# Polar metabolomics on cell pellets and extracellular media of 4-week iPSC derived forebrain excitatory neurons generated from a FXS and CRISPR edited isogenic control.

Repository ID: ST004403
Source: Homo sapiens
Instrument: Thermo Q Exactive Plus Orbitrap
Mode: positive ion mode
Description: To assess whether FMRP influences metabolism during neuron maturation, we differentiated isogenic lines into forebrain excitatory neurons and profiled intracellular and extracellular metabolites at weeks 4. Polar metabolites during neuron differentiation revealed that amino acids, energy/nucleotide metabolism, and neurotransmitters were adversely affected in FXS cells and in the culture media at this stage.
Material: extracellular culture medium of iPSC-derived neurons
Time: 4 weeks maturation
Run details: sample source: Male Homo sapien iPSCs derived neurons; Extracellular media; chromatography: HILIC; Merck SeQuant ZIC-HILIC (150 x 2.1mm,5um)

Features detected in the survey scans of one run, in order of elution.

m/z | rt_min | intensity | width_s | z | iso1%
168.138 | 6.09 | 1.0e5 | 29 | - | -
212.212 | 6.09 | 9.4e4 | 29 | - | -
176.092 | 6.09 | 9.2e4 | 22 | - | -
163.112 | 6.09 | 6.3e4 | 14 | - | -
150.103 | 6.09 | 6.2e4 | 23 | - | -
236.149 | 6.09 | 5.8e4 | 19 | - | -
289.054 | 6.09 | 5.3e4 | 12 | - | -
186.160 | 6.09 | 4.9e4 | 16 | - | -
185.129 | 6.09 | 4.8e4 | 9 | - | -
180.113 | 6.09 | 4.8e4 | 10 | - | -
173.092 | 6.09 | 4.8e4 | 16 | - | -
115.087 | 6.12 | 6.4e5 | 24 | - | -
111.056 | 6.12 | 5.2e5 | 39 | - | -
146.980 | 6.12 | 2.8e5 | 39 | - | -
172.133 | 6.12 | 2.2e5 | 37 | - | -
199.087 | 6.12 | 2.0e5 | 29 | - | -
295.129 | 6.12 | 1.2e5 | 14 | - | -
135.092 | 6.12 | 1.1e5 | 26 | - | -
241.154 | 6.12 | 1.1e5 | 24 | - | -
199.108 | 6.12 | 9.5e4 | 29 | - | -
124.041 | 6.12 | 8.9e4 | 17 | - | -
405.199 | 6.12 | 7.6e4 | 16 | - | -
184.133 | 6.12 | 6.5e4 | 23 | - | -
170.081 | 6.12 | 5.8e4 | 22 | - | -
685.202 | 6.12 | 5.7e4 | 10 | - | -
212.165 | 6.12 | 4.8e4 | 9 | - | -
227.114 | 6.12 | 4.5e4 | 12 | - | -
237.164 | 6.12 | 4.5e4 | 12 | - | -
202.180 | 6.14 | 2.4e5 | 39 | - | -
416.373 | 6.14 | 1.8e5 | 32 | 1 | 32
228.232 | 6.14 | 1.4e5 | 34 | - | -
227.175 | 6.14 | 1.4e5 | 36 | - | -
124.059 | 6.14 | 1.1e5 | 24 | - | -
167.082 | 6.14 | 1.0e5 | 29 | - | -
121.076 | 6.14 | 9.6e4 | 24 | - | -
128.954 | 6.17 | 6.7e5 | 13 | - | -
164.067 | 6.17 | 4.0e5 | 36 | - | -
144.928 | 6.17 | 1.7e5 | 12 | - | -
708.511 | 6.17 | 7.8e4 | 19 | - | -
169.080 | 6.17 | 4.1e4 | 9 | - | -
139.018 | 6.19 | 3.4e5 | 40 | - | -
227.086 | 6.19 | 3.1e5 | 14 | - | -
187.108 | 6.19 | 1.3e5 | 26 | - | -
445.164 | 6.19 | 9.5e4 | 13 | - | -
166.065 | 6.19 | 7.1e4 | 19 | - | -
267.059 | 6.19 | 6.1e4 | 9 | - | -
240.098 | 6.19 | 5.4e4 | 9 | - | -
245.101 | 6.19 | 4.6e4 | 13 | - | -
99.067 | 6.19 | 4.2e4 | 10 | - | -
107.061 | 6.21 | 4.5e5 | 32 | - | -
428.275 | 6.21 | 1.7e5 | 24 | - | -
97.992 | 6.21 | 8.5e4 | 26 | - | -
139.098 | 6.21 | 6.6e4 | 19 | - | -
221.075 | 6.21 | 6.5e4 | 9 | - | -
95.086 | 6.21 | 5.4e4 | 20 | - | -
168.102 | 6.21 | 4.5e4 | 10 | - | -
267.174 | 6.24 | 4.3e5 | 33 | - | -
279.159 | 6.24 | 2.2e5 | 32 | - | -
112.112 | 6.24 | 1.6e5 | 33 | - | -
150.077 | 6.24 | 1.3e5 | 12 | - | -
239.149 | 6.24 | 9.8e4 | 23 | - | -
160.097 | 6.24 | 7.6e4 | 10 | - | -
195.113 | 6.24 | 7.4e4 | 6 | - | -
170.096 | 6.24 | 5.4e4 | 17 | - | -
156.150 | 6.24 | 5.3e4 | 22 | - | -
89.108 | 6.26 | 3.8e5 | 33 | - | -
175.023 | 6.26 | 2.9e5 | 10 | - | -
190.013 | 6.26 | 2.7e5 | 13 | - | -
202.043 | 6.26 | 1.6e5 | 11 | - | -
182.081 | 6.26 | 1.0e5 | 16 | - | -
152.071 | 6.26 | 9.1e4 | 23 | - | -
455.184 | 6.26 | 8.3e4 | 24 | - | -
383.217 | 6.26 | 7.7e4 | 19 | - | -
206.067 | 6.26 | 7.0e4 | 13 | - | -
147.055 | 6.26 | 6.9e4 | 12 | - | -
197.129 | 6.26 | 4.9e4 | 10 | - | -
245.161 | 6.29 | 4.4e5 | 10 | - | -
146.081 | 6.29 | 2.9e5 | 49 | - | -
118.072 | 6.29 | 2.0e5 | 6 | - | -
122.081 | 6.29 | 1.8e5 | 39 | - | -
236.073 | 6.29 | 1.7e5 | 24 | - | -
470.143 | 6.29 | 1.5e5 | 14 | - | -
185.165 | 6.29 | 1.2e5 | 22 | - | -
189.123 | 6.29 | 1.1e5 | 14 | - | -
161.092 | 6.29 | 8.0e4 | 22 | - | -
198.124 | 6.31 | 3.2e5 | 21 | - | -
261.144 | 6.31 | 2.6e5 | 11 | - | -
301.111 | 6.31 | 2.6e5 | 14 | - | -
117.103 | 6.31 | 1.9e5 | 42 | - | -
190.144 | 6.31 | 1.8e5 | 16 | - | -
154.134 | 6.31 | 1.4e5 | 32 | - | -
196.064 | 6.31 | 1.4e5 | 16 | - | -
157.080 | 6.31 | 1.2e5 | 19 | - | -
203.077 | 6.31 | 9.8e4 | 11 | - | -
341.103 | 6.31 | 8.5e4 | 10 | - | -
130.086 | 6.33 | 6.3e5 | 14 | - | -
141.139 | 6.33 | 4.3e5 | 54 | - | -
122.072 | 6.33 | 4.0e5 | 50 | - | -
405.116 | 6.33 | 4.0e5 | 13 | - | -
239.139 | 6.33 | 3.1e5 | 37 | - | -
